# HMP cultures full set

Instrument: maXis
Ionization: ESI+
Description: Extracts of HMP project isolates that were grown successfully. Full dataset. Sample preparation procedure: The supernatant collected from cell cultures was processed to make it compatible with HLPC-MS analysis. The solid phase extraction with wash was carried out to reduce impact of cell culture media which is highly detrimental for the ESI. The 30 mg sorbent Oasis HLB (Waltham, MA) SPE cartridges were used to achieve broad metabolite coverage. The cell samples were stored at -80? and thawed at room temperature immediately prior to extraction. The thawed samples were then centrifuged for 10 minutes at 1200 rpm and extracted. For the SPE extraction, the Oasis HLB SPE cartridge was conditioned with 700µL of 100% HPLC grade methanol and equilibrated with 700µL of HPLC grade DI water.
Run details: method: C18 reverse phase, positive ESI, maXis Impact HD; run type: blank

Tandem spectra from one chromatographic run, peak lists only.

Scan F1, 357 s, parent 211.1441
{86.091, 14};{87.100, 6};{98.059, 6};{99.986, 8};
{110.070, 7};{110.970, 9};{114.092, 17};{121.994, 13};
{154.073, 17};{170.194, 13};{177.957, 10};{183.147, 10};
{211.145, 100}

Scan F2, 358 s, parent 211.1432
{86.096, 14};{98.059, 5};{98.986, 5};{99.988, 3};
{110.073, 5};{114.091, 6};{127.985, 4};{154.066, 3};
{155.155, 9};{175.928, 3};{183.151, 6};{197.132, 5};
{209.127, 3};{211.145, 100}

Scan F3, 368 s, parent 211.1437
{86.094, 12};{98.058, 8};{105.035, 4};{110.046, 5};
{114.087, 12};{125.133, 4};{127.079, 5};{138.129, 4};
{154.073, 4};{165.073, 4};{182.989, 4};{183.149, 10};
{193.997, 6};{211.144, 100}

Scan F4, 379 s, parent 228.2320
{83.086, 8};{84.046, 6};{111.112, 5};{116.951, 9};
{122.079, 6};{163.001, 11};{181.096, 6};{181.125, 7};
{181.945, 5};{186.132, 8};{188.117, 7};{191.181, 7};
{211.221, 9};{228.234, 100}

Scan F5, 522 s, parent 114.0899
{85.737, 5};{89.998, 8};{90.998, 9};{114.091, 100}

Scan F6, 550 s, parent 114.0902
{86.059, 6};{88.073, 8};{100.004, 8};{101.854, 5};
{102.943, 5};{104.084, 11};{112.068, 11};{114.091, 100}

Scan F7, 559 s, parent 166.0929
{112.063, 12};{120.078, 27};{124.083, 39};{125.085, 14};
{126.073, 12};{139.128, 15};{149.110, 24};{163.101, 14};
{166.096, 100}

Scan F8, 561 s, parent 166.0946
{94.079, 16};{120.080, 100};{125.078, 18};{125.108, 14};
{166.093, 83}

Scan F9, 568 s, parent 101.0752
{84.498, 13};{98.013, 19};{101.076, 100}

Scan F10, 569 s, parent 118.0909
{117.074, 6};{118.092, 100}

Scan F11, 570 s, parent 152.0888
{98.076, 32};{108.044, 24};{109.075, 31};{110.077, 59};
{111.067, 28};{124.094, 31};{125.081, 17};{126.070, 26};
{134.106, 47};{135.060, 24};{135.076, 23};{135.091, 22};
{135.110, 25};{152.091, 100}

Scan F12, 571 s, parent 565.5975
{281.309, 13};{282.294, 72};{283.294, 16};{299.321, 29};
{300.321, 2};{309.342, 20};{310.325, 100};{311.329, 9};
{312.331, 3};{327.356, 17};{328.359, 7};{547.583, 2};
{565.597, 38}

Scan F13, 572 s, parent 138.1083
{92.054, 12};{96.946, 10};{108.073, 13};{120.085, 11};
{138.110, 100}

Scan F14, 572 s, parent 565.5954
{190.916, 3};{226.955, 3};{281.309, 23};{282.293, 99};
{283.296, 17};{299.322, 47};{300.325, 16};{309.342, 28};
{310.325, 100};{311.329, 16};{312.330, 3};{327.356, 35};
{328.358, 11};{565.596, 62}

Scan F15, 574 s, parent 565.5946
{281.310, 22};{282.294, 99};{283.296, 27};{299.321, 29};
{300.321, 5};{309.342, 19};{310.327, 100};{311.331, 21};
{312.334, 2};{327.352, 41};{328.358, 10};{565.594, 54}

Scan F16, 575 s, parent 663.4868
{147.124, 10};{251.059, 21};{327.094, 44};{383.158, 53};
{384.163, 13};{439.225, 68};{440.228, 19};{495.291, 71};
{496.296, 24};{551.357, 31};{552.361, 15};{607.420, 100};
{608.428, 33};{663.487, 93}

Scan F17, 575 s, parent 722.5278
{251.058, 8};{327.095, 13};{383.159, 9};{439.227, 23};
{440.225, 6};{495.291, 34};{496.296, 10};{551.358, 8};
{607.422, 10};{608.425, 5};{663.487, 35};{664.493, 17};
{685.471, 100};{686.470, 29}

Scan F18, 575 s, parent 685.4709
{190.911, 1};{197.139, 2};{200.255, 1};{211.156, 2};
{219.131, 1};{282.293, 2};{565.596, 12};{566.597, 2};
{587.517, 1};{587.580, 3};{588.587, 2};{663.491, 1};
{664.494, 3};{685.470, 100}

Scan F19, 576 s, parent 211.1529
{95.088, 6};{111.129, 8};{122.079, 14};{132.963, 9};
{141.076, 13};{152.150, 13};{158.017, 10};{168.098, 9};
{170.921, 5};{183.160, 14};{189.130, 13};{211.154, 100}

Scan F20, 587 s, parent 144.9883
{121.972, 100};{123.969, 14};{131.967, 32};{144.986, 17}

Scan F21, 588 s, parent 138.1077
{95.089, 7};{97.073, 10};{110.077, 10};{123.059, 7};
{123.098, 7};{138.108, 100}

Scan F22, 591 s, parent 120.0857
{91.058, 5};{103.057, 15};{105.076, 11};{114.987, 9};
{120.087, 100}

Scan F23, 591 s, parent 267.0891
{80.949, 11};{83.091, 11};{95.089, 14};{102.061, 14};
{136.070, 19};{173.085, 13};{173.122, 12};{193.092, 12};
{203.090, 31};{204.060, 17};{204.087, 12};{226.270, 22};
{249.123, 13};{267.091, 100}

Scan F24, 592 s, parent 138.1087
{79.025, 13};{95.062, 4};{96.071, 8};{96.087, 11};
{97.081, 11};{102.944, 6};{121.082, 13};{123.069, 6};
{138.111, 100}

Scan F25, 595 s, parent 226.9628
{86.100, 16};{90.981, 100};{104.996, 10};{115.089, 11};
{133.982, 10};{143.067, 12};{157.141, 14};{158.971, 18};
{181.096, 11};{183.104, 11};{184.217, 16};{186.982, 13};
{187.108, 16};{212.133, 12}

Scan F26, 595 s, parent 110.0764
{87.008, 7};{88.006, 10};{93.049, 8};{97.012, 11};
{100.017, 11};{106.020, 5};{110.077, 100}

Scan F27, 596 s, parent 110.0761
{84.052, 12};{106.017, 8};{110.075, 100}

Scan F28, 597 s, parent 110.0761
{83.064, 5};{88.008, 23};{93.074, 5};{98.009, 7};
{107.067, 5};{110.075, 100}

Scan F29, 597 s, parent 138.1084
{80.047, 5};{83.092, 3};{108.084, 5};{110.065, 4};
{121.077, 9};{122.072, 5};{136.121, 7};{138.108, 100}

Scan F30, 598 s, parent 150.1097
{97.081, 7};{107.072, 6};{108.057, 6};{110.090, 23};
{118.058, 6};{121.082, 6};{122.090, 5};{124.095, 12};
{132.086, 6};{133.081, 17};{133.938, 9};{134.076, 6};
{135.067, 8};{150.111, 100}

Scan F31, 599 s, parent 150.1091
{80.949, 8};{82.071, 8};{90.986, 12};{108.083, 10};
{109.082, 10};{110.065, 10};{110.091, 7};{122.100, 11};
{123.093, 19};{124.078, 10};{124.107, 10};{133.089, 7};
{134.078, 20};{150.110, 100}

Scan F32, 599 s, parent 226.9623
{86.101, 9};{90.979, 100};{96.048, 9};{97.106, 19};
{108.994, 9};{121.079, 8};{133.083, 10};{142.065, 13};
{151.103, 13};{158.971, 9};{161.979, 9};{168.196, 9};
{184.213, 35};{185.113, 9}

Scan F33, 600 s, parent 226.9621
{90.980, 100};{97.108, 26};{98.095, 7};{100.116, 8};
{110.076, 9};{126.143, 8};{141.004, 9};{158.971, 26};
{167.192, 11};{184.214, 50};{184.989, 7};{187.119, 9};
{198.085, 7};{211.138, 9}

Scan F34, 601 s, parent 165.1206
{83.064, 33};{95.066, 6};{106.071, 6};{107.066, 5};
{120.089, 10};{121.095, 7};{122.077, 4};{123.090, 10};
{124.093, 27};{125.089, 39};{134.104, 4};{148.091, 40};
{150.122, 5};{165.121, 100}

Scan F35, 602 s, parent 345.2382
{86.099, 20};{110.076, 100};{116.078, 20};{142.103, 6};
{169.115, 9};{178.141, 30};{207.107, 7};{223.169, 35};
{229.166, 58};{230.177, 7};{234.152, 8};{251.162, 57};
{253.106, 6};{330.210, 7}
